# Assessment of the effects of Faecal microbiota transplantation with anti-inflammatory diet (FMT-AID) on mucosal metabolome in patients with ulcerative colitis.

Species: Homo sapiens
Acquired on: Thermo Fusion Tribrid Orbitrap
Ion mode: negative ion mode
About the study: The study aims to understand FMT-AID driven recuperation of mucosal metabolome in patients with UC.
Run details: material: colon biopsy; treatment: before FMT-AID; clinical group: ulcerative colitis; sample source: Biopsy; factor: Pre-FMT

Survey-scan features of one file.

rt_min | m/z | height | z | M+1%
11.38 | 409.2061 | 2.4e5 | 1 | 22
11.38 | 524.3369 | 2.3e5 | 1 | 23
11.38 | 642.4422 | 9.8e4 | 1 | 44
11.38 | 309.2805 | 8.8e4 | 1 | 20
11.38 | 573.4860 | 8.0e4 | 1 | 35
11.38 | 421.2275 | 4.9e4 | - | -
11.38 | 435.2436 | 2.6e4 | - | -
11.38 | 453.2325 | 2.4e4 | - | -
11.38 | 297.1432 | 2.4e4 | - | -
11.38 | 311.1586 | 2.2e4 | - | -
11.38 | 383.3177 | 2.1e4 | - | -
11.38 | 178.0145 | 2.1e4 | - | -
11.38 | 768.5415 | 2.0e4 | - | -
11.38 | 287.0235 | 2.0e4 | - | -
11.38 | 407.1879 | 1.9e4 | - | -
11.38 | 381.3382 | 1.9e4 | - | -
11.38 | 339.3274 | 1.5e4 | - | -
11.41 | 486.2999 | 2.2e5 | 1 | 20
11.41 | 359.0351 | 2.0e5 | 1 | 15
11.41 | 572.2594 | 1.5e5 | 1 | 28
11.41 | 312.9930 | 1.4e5 | 1 | 16
11.41 | 115.9180 | 8.4e4 | - | -
11.41 | 494.2429 | 8.1e4 | - | -
11.41 | 109.0720 | 3.4e4 | - | -
11.41 | 132.9002 | 3.4e4 | - | -
11.41 | 327.2910 | 3.2e4 | - | -
11.41 | 640.2477 | 2.7e4 | - | -
11.41 | 100.9357 | 2.7e4 | - | -
11.41 | 503.2662 | 2.5e4 | - | -
11.41 | 137.8918 | 2.4e4 | - | -
11.41 | 329.0244 | 2.1e4 | - | -
11.41 | 590.2183 | 1.9e4 | - | -
11.41 | 284.1413 | 1.7e4 | - | -
11.41 | 162.0196 | 1.6e4 | - | -
11.41 | 210.0409 | 1.5e4 | - | -
11.44 | 436.3023 | 1.6e5 | 1 | 24
11.44 | 257.2279 | 1.2e5 | - | -
11.44 | 227.2019 | 1.2e5 | - | -
11.44 | 325.2177 | 1.1e5 | - | -
11.44 | 468.3106 | 8.2e4 | - | -
11.44 | 436.2615 | 7.6e4 | - | -
11.44 | 521.2619 | 6.9e4 | - | -
11.44 | 109.0708 | 5.1e4 | - | -
11.44 | 449.1497 | 4.2e4 | - | -
11.44 | 323.1692 | 3.7e4 | - | -
11.44 | 566.2419 | 3.2e4 | - | -
11.44 | 666.5152 | 2.4e4 | - | -
11.44 | 291.1644 | 1.9e4 | - | -
11.44 | 514.2862 | 1.9e4 | - | -
11.44 | 299.0316 | 1.7e4 | - | -
11.44 | 548.4638 | 1.6e4 | - | -
11.47 | 437.1933 | 8.9e4 | - | -
11.47 | 130.9468 | 7.6e4 | - | -
11.47 | 100.9353 | 7.2e4 | - | -
11.47 | 534.2825 | 6.3e4 | - | -
11.47 | 309.1536 | 6.2e4 | - | -
11.47 | 301.2280 | 6.0e4 | - | -
11.47 | 399.1490 | 5.4e4 | - | -
11.47 | 386.1958 | 5.1e4 | - | -
11.47 | 660.3507 | 4.7e4 | - | -
11.47 | 152.0352 | 4.2e4 | - | -
11.47 | 486.2901 | 3.8e4 | - | -
11.47 | 652.4998 | 3.3e4 | - | -
11.47 | 489.2867 | 3.3e4 | - | -
11.47 | 375.1333 | 3.1e4 | - | -
11.47 | 311.1797 | 2.9e4 | - | -
11.47 | 363.2316 | 2.2e4 | - | -
11.47 | 180.0303 | 2.1e4 | - | -
11.47 | 342.2657 | 2.1e4 | - | -
11.47 | 570.4851 | 1.8e4 | - | -
11.47 | 269.1315 | 1.8e4 | - | -
11.47 | 183.0117 | 1.7e4 | - | -
11.47 | 100.9364 | 1.5e4 | - | -
11.50 | 133.9234 | 1.8e5 | 1 | 9
11.50 | 102.9319 | 1.6e5 | - | -
11.50 | 415.2629 | 1.3e5 | - | -
11.50 | 359.2963 | 1.1e5 | - | -
11.50 | 427.1802 | 9.2e4 | - | -
11.50 | 395.2422 | 7.0e4 | - | -
11.50 | 354.1512 | 6.6e4 | - | -
11.50 | 639.4424 | 3.4e4 | 1 | 59
11.50 | 418.3101 | 3.2e4 | - | -
11.50 | 183.0299 | 1.7e4 | - | -
11.53 | 98.9391 | 2.8e5 | - | -
11.53 | 425.2918 | 1.6e5 | - | -
11.53 | 377.2736 | 1.3e5 | - | -
11.53 | 345.2054 | 1.0e5 | - | -
11.53 | 580.4959 | 9.1e4 | 1 | 42
11.53 | 117.9360 | 8.8e4 | - | -
11.53 | 572.2984 | 8.1e4 | - | -
11.53 | 339.2157 | 7.4e4 | - | -
11.53 | 110.9757 | 6.5e4 | - | -
11.53 | 556.4958 | 6.2e4 | 1 | 32
11.53 | 498.2906 | 5.0e4 | 1 | 32
11.53 | 375.2760 | 4.9e4 | - | -
11.53 | 776.5467 | 4.5e4 | - | -
11.53 | 295.1378 | 4.3e4 | - | -
11.53 | 667.4738 | 3.9e4 | 1 | 40
11.53 | 405.2995 | 3.7e4 | - | -
11.53 | 778.5711 | 3.6e4 | 1 | 63
11.53 | 367.2444 | 3.6e4 | - | -
11.53 | 297.1614 | 3.0e4 | - | -
11.53 | 617.5121 | 2.9e4 | - | -
11.53 | 356.2063 | 2.7e4 | - | -
11.53 | 885.5519 | 2.7e4 | - | -
11.53 | 459.2224 | 2.6e4 | - | -
11.53 | 850.5624 | 2.2e4 | - | -
11.53 | 508.2775 | 1.9e4 | - | -
11.56 | 114.9341 | 2.7e5 | - | -
11.56 | 762.5754 | 2.0e5 | 1 | 46
11.56 | 172.9914 | 2.0e5 | - | -
11.56 | 548.4097 | 1.8e5 | 1 | 34
11.56 | 100.9349 | 1.3e5 | - | -
11.56 | 188.9863 | 1.0e5 | - | -
11.56 | 309.1751 | 9.8e4 | 1 | 17
11.56 | 514.2762 | 9.6e4 | 1 | 36
11.56 | 600.5222 | 8.9e4 | 1 | 37
11.56 | 485.2735 | 8.6e4 | - | -
11.56 | 355.1590 | 7.6e4 | - | -
11.56 | 506.2875 | 7.6e4 | - | -
11.56 | 391.2895 | 6.5e4 | - | -
11.56 | 550.3525 | 5.7e4 | - | -
11.56 | 449.2920 | 5.7e4 | - | -
11.56 | 353.2011 | 5.6e4 | - | -
11.56 | 590.4935 | 5.3e4 | 1 | 31
11.56 | 752.5468 | 5.3e4 | 1 | 46
11.56 | 393.1725 | 5.2e4 | - | -
11.56 | 439.2631 | 5.2e4 | - | -
11.56 | 134.9217 | 4.8e4 | - | -
11.56 | 509.2894 | 4.5e4 | - | -
11.56 | 826.5623 | 3.8e4 | - | -
11.56 | 585.3301 | 3.0e4 | - | -
11.56 | 493.2948 | 2.5e4 | - | -
11.56 | 445.3291 | 2.5e4 | - | -
11.56 | 760.5600 | 2.2e4 | - | -
11.56 | 97.9313 | 2.1e4 | - | -
11.56 | 387.1152 | 2.0e4 | - | -
11.56 | 695.5049 | 1.8e4 | - | -
11.56 | 581.5271 | 1.5e4 | - | -
11.59 | 115.9183 | 1.5e5 | - | -
11.59 | 370.2969 | 1.2e5 | 1 | 24
11.59 | 686.4685 | 5.7e4 | 1 | 48
11.59 | 187.0070 | 4.2e4 | - | -
11.59 | 303.2334 | 4.1e4 | - | -
11.59 | 131.9155 | 4.0e4 | - | -
11.59 | 369.1747 | 3.8e4 | - | -
11.59 | 387.2872 | 3.4e4 | - | -
11.59 | 397.2275 | 3.2e4 | - | -
11.59 | 369.2111 | 3.1e4 | - | -
11.59 | 684.4531 | 1.7e4 | - | -
11.62 | 568.3633 | 1.7e5 | 1 | 33
11.62 | 562.2254 | 1.2e5 | 1 | 26
11.62 | 598.2750 | 8.8e4 | - | -
11.62 | 580.3632 | 6.2e4 | - | -
11.62 | 360.2682 | 5.9e4 | - | -
11.62 | 130.9472 | 5.6e4 | - | -
11.62 | 520.2585 | 5.0e4 | - | -
11.62 | 259.0285 | 2.7e4 | - | -
11.62 | 155.0017 | 2.5e4 | - | -
11.62 | 130.9409 | 2.5e4 | - | -
11.62 | 542.2800 | 2.2e4 | - | -
11.62 | 311.1607 | 1.9e4 | - | -
11.65 | 592.2581 | 4.1e4 | - | -
11.65 | 410.3285 | 3.5e4 | - | -
11.68 | 805.2212 | 2.0e5 | 1 | 38
11.68 | 492.3105 | 1.9e5 | 1 | 27
11.68 | 230.9971 | 1.7e5 | - | -
11.68 | 548.2982 | 8.9e4 | - | -
11.68 | 582.5117 | 7.9e4 | 1 | 35
11.68 | 736.2654 | 5.7e4 | - | -
11.68 | 351.1487 | 3.7e4 | - | -
11.68 | 494.3265 | 2.7e4 | - | -
11.68 | 333.1358 | 1.9e4 | - | -
11.68 | 827.5662 | 1.8e4 | - | -
11.68 | 580.2355 | 1.7e4 | - | -
11.68 | 193.0870 | 1.5e4 | - | -
11.71 | 253.2176 | 2.8e5 | 1 | 13
11.71 | 530.2718 | 1.2e5 | 1 | 47
11.71 | 668.4580 | 1.2e5 | 1 | 50
11.71 | 530.3259 | 1.0e5 | 1 | 32
11.71 | 146.9233 | 9.1e4 | - | -
11.71 | 401.1488 | 7.4e4 | - | -
11.71 | 486.2822 | 6.7e4 | 1 | 30
11.71 | 599.5016 | 6.6e4 | 1 | 36
11.71 | 638.4108 | 6.6e4 | 1 | 42
11.71 | 383.1760 | 6.1e4 | - | -
11.71 | 572.4827 | 6.0e4 | - | -
11.71 | 321.2053 | 4.9e4 | - | -
11.71 | 552.4644 | 4.7e4 | 1 | 38
11.71 | 569.4545 | 4.6e4 | - | -
11.71 | 451.1637 | 3.6e4 | - | -
11.71 | 542.4353 | 3.5e4 | - | -
11.71 | 403.1441 | 3.2e4 | - | -
11.71 | 574.4788 | 1.8e4 | - | -
11.71 | 367.1982 | 1.7e4 | - | -
11.71 | 299.2234 | 1.5e4 | - | -
11.71 | 758.4532 | 1.5e4 | - | -
11.74 | 365.1410 | 1.5e5 | 1 | 19
11.74 | 365.2470 | 4.8e4 | - | -
11.74 | 102.9334 | 4.4e4 | - | -
11.74 | 204.9813 | 3.7e4 | - | -
11.74 | 429.1958 | 3.5e4 | - | -
11.74 | 353.3066 | 3.0e4 | - | -
11.74 | 620.3555 | 2.6e4 | - | -
11.74 | 281.1221 | 1.9e4 | - | -
11.77 | 379.1568 | 1.2e5 | 1 | 21
11.77 | 471.2429 | 1.0e5 | 1 | 26
11.77 | 283.1378 | 8.9e4 | - | -
11.77 | 506.1972 | 8.9e4 | - | -
11.77 | 254.6232 | 8.6e4 | 2 | 35
11.77 | 435.2512 | 7.1e4 | - | -
11.77 | 174.9515 | 1.6e4 | - | -
11.77 | 433.2361 | 1.5e4 | - | -
11.80 | 401.2915 | 1.5e5 | 1 | 20
11.80 | 391.2628 | 1.3e5 | 1 | 20
11.80 | 518.2872 | 8.0e4 | 1 | 28
11.80 | 194.9243 | 7.5e4 | - | -
11.80 | 328.9041 | 6.9e4 | - | -
11.80 | 198.9316 | 5.0e4 | - | -
11.80 | 178.9489 | 3.9e4 | - | -
11.80 | 327.1642 | 2.7e4 | - | -
11.80 | 440.8897 | 2.6e4 | - | -
11.80 | 328.8901 | 2.5e4 | - | -
11.80 | 550.2252 | 2.2e4 | - | -
11.80 | 447.1443 | 2.1e4 | - | -
11.80 | 427.1118 | 1.8e4 | - | -
11.80 | 369.1277 | 1.7e4 | - | -
11.80 | 362.9414 | 1.7e4 | - | -
11.83 | 310.9314 | 1.7e5 | - | -
11.83 | 295.2282 | 1.6e5 | - | -
11.83 | 510.2539 | 1.3e5 | 1 | 29
11.83 | 540.3316 | 8.1e4 | 1 | 26
11.83 | 208.9216 | 8.0e4 | - | -
11.83 | 378.9190 | 6.7e4 | - | -
11.83 | 321.2440 | 4.6e4 | - | -
11.83 | 512.2698 | 4.0e4 | - | -
11.83 | 426.2272 | 2.8e4 | - | -
11.83 | 433.1285 | 2.3e4 | - | -
11.83 | 520.2682 | 1.8e4 | - | -
11.86 | 192.9288 | 2.1e5 | - | -
11.86 | 170.8707 | 9.6e4 | - | -
11.86 | 160.9765 | 9.2e4 | - | -
11.86 | 304.9143 | 7.8e4 | - | -
11.86 | 124.0072 | 5.7e4 | - | -
11.86 | 322.8872 | 5.1e4 | - | -
11.86 | 260.9025 | 5.0e4 | - | -
11.86 | 135.0310 | 4.7e4 | - | -
11.86 | 528.2645 | 4.1e4 | - | -
11.86 | 148.9187 | 3.8e4 | - | -
11.86 | 396.8916 | 3.2e4 | - | -
11.86 | 262.9120 | 2.7e4 | - | -
11.86 | 390.8748 | 2.5e4 | - | -
11.86 | 532.3031 | 2.4e4 | - | -
11.86 | 324.8830 | 1.7e4 | - | -
11.86 | 441.1275 | 1.7e4 | - | -
11.86 | 571.2898 | 1.6e4 | - | -
11.86 | 397.0789 | 1.6e4 | - | -
11.86 | 126.8899 | 1.6e4 | - | -
11.89 | 146.9612 | 8.7e4 | - | -
11.89 | 148.9389 | 3.3e4 | - | -
11.89 | 618.3788 | 3.2e4 | - | -
11.89 | 382.1459 | 3.0e4 | - | -
11.89 | 372.9020 | 2.8e4 | - | -
11.89 | 544.2679 | 2.7e4 | - | -
11.89 | 288.9368 | 2.4e4 | - | -
11.89 | 159.9468 | 2.2e4 | - | -
11.89 | 209.9190 | 1.8e4 | - | -
11.91 | 146.9232 | 9.6e4 | - | -
11.91 | 260.9166 | 7.0e4 | - | -
11.91 | 330.8996 | 2.9e4 | - | -
11.91 | 243.0334 | 2.9e4 | - | -
11.91 | 136.8942 | 2.2e4 | - | -
11.91 | 355.1122 | 2.1e4 | - | -
11.91 | 174.8277 | 1.8e4 | - | -
11.91 | 344.1576 | 1.6e4 | - | -
11.94 | 191.9462 | 1.4e5 | - | -
11.94 | 747.5675 | 1.2e5 | 1 | 44
11.94 | 496.2689 | 8.9e4 | 1 | 22
11.94 | 246.8866 | 3.9e4 | - | -
11.94 | 182.8999 | 2.4e4 | - | -
11.94 | 318.8755 | 2.1e4 | - | -
11.94 | 367.1590 | 1.8e4 | - | -
11.94 | 436.8776 | 1.7e4 | - | -
11.94 | 510.2837 | 1.6e4 | - | -
11.94 | 273.0806 | 1.5e4 | - | -
11.97 | 170.8332 | 1.8e5 | - | -
11.97 | 168.8361 | 1.1e5 | - | -
11.97 | 172.8301 | 8.2e4 | - | -
11.97 | 130.9291 | 3.2e4 | - | -
11.97 | 136.8628 | 3.1e4 | - | -
11.97 | 172.8319 | 2.4e4 | - | -
11.97 | 136.8720 | 2.3e4 | - | -
11.97 | 257.0492 | 2.2e4 | - | -
11.97 | 343.0034 | 1.9e4 | - | -
11.97 | 134.8751 | 1.8e4 | - | -
11.97 | 733.5517 | 1.7e4 | - | -
12.00 | 259.9339 | 3.5e4 | - | -
12.00 | 174.8291 | 2.7e4 | - | -
12.00 | 284.8780 | 2.5e4 | - | -
12.00 | 137.8917 | 2.4e4 | - | -
12.00 | 268.8686 | 1.9e4 | - | -
12.00 | 243.8994 | 1.9e4 | - | -
12.00 | 207.0121 | 1.8e4 | - | -
12.00 | 327.9216 | 1.7e4 | - | -
12.00 | 237.9243 | 1.6e4 | - | -
12.03 | 215.9218 | 1.7e5 | - | -
12.03 | 188.9027 | 2.5e4 | - | -
12.03 | 130.9367 | 2.1e4 | - | -
12.03 | 153.0192 | 2.1e4 | - | -
12.03 | 169.0142 | 1.9e4 | - | -
12.03 | 189.8613 | 1.8e4 | - | -
12.03 | 270.8622 | 1.6e4 | - | -
12.03 | 257.9191 | 1.6e4 | - | -
12.03 | 174.9598 | 1.6e4 | - | -
12.06 | 158.9784 | 2.5e5 | - | -
12.06 | 115.9227 | 7.8e4 | - | -
12.06 | 200.8588 | 5.7e4 | - | -
12.06 | 185.9111 | 5.7e4 | - | -
12.06 | 124.8944 | 3.6e4 | - | -
12.06 | 197.9631 | 2.8e4 | - | -
12.06 | 230.8695 | 2.3e4 | - | -
12.06 | 175.9685 | 2.0e4 | - | -
12.06 | 145.9416 | 1.9e4 | - | -
12.06 | 216.9220 | 1.8e4 | - | -
12.06 | 132.9818 | 1.5e4 | - | -
12.09 | 191.9187 | 7.3e4 | - | -
12.09 | 115.9236 | 5.5e4 | - | -
12.09 | 216.8538 | 3.7e4 | - | -
12.09 | 130.9834 | 3.3e4 | - | -
12.09 | 142.9288 | 3.2e4 | - | -
12.09 | 446.9065 | 2.8e4 | - | -
12.09 | 291.7860 | 2.3e4 | - | -
12.09 | 293.7831 | 1.9e4 | - | -
12.09 | 217.9010 | 1.8e4 | - | -
12.09 | 322.1147 | 1.6e4 | - | -
12.12 | 136.8915 | 2.6e5 | - | -
12.12 | 135.8946 | 9.1e4 | - | -
12.12 | 136.8629 | 8.5e4 | - | -
12.12 | 145.9235 | 8.3e4 | - | -
12.12 | 177.9030 | 3.5e4 | - | -
12.12 | 100.9260 | 2.9e4 | - | -
12.12 | 166.9984 | 2.4e4 | - | -
12.12 | 249.8435 | 2.2e4 | - | -
12.12 | 98.9489 | 1.8e4 | - | -
12.12 | 229.8926 | 1.7e4 | - | -
12.12 | 221.9867 | 1.7e4 | - | -
12.12 | 219.8329 | 1.6e4 | - | -
12.12 | 452.9234 | 1.5e4 | - | -
12.15 | 163.8972 | 2.3e5 | - | -
12.15 | 173.9261 | 2.1e5 | - | -
12.15 | 129.9362 | 1.9e5 | - | -
12.15 | 119.9074 | 1.9e5 | - | -
12.15 | 194.9058 | 5.1e4 | - | -
12.15 | 199.8510 | 4.2e4 | - | -
12.15 | 213.8798 | 3.8e4 | - | -
12.15 | 132.9000 | 3.7e4 | - | -
12.15 | 161.9135 | 3.0e4 | - | -
12.15 | 120.9075 | 2.2e4 | - | -
12.15 | 85.9463 | 1.7e4 | - | -
12.15 | 270.9710 | 1.5e4 | - | -
12.18 | 129.9757 | 2.3e5 | - | -
12.18 | 316.9482 | 8.6e4 | - | -
12.18 | 232.9148 | 6.0e4 | - | -
12.18 | 201.9060 | 4.1e4 | - | -
12.18 | 115.9230 | 4.0e4 | - | -
12.18 | 368.8901 | 2.8e4 | - | -
12.18 | 181.9174 | 2.8e4 | - | -
12.18 | 331.8464 | 2.3e4 | - | -
12.18 | 83.9307 | 2.2e4 | - | -
12.18 | 242.9759 | 2.2e4 | - | -
12.18 | 138.8899 | 1.8e4 | - | -
12.18 | 152.0021 | 1.7e4 | - | -
12.18 | 514.8941 | 1.6e4 | - | -
12.18 | 264.9347 | 1.6e4 | - | -
12.18 | 134.8968 | 1.5e4 | - | -
12.18 | 374.2452 | 1.5e4 | - | -
12.18 | 333.9385 | 1.5e4 | - | -
12.21 | 269.8380 | 1.6e5 | - | -
12.21 | 166.9242 | 9.2e4 | - | -
12.21 | 165.8942 | 7.4e4 | - | -
12.21 | 101.9411 | 7.1e4 | - | -
12.21 | 420.2510 | 7.0e4 | 1 | 25
12.21 | 121.9044 | 6.0e4 | - | -
12.21 | 238.9317 | 5.6e4 | - | -
12.21 | 184.9158 | 5.0e4 | - | -
12.21 | 192.9933 | 3.4e4 | - | -
12.21 | 437.2412 | 2.4e4 | - | -
12.21 | 194.0458 | 2.2e4 | - | -
12.21 | 171.8316 | 2.1e4 | - | -
12.21 | 364.1255 | 1.9e4 | - | -
12.21 | 302.8994 | 1.6e4 | - | -
12.21 | 374.9069 | 1.6e4 | - | -
12.24 | 140.9859 | 1.2e5 | - | -
12.24 | 136.8629 | 1.1e5 | - | -
12.24 | 300.9025 | 4.1e4 | - | -
12.24 | 150.9827 | 1.9e4 | - | -
12.27 | 248.9607 | 1.8e5 | - | -
12.27 | 116.9228 | 4.9e4 | - | -
12.27 | 241.0120 | 4.9e4 | - | -
12.27 | 164.8973 | 2.3e4 | - | -
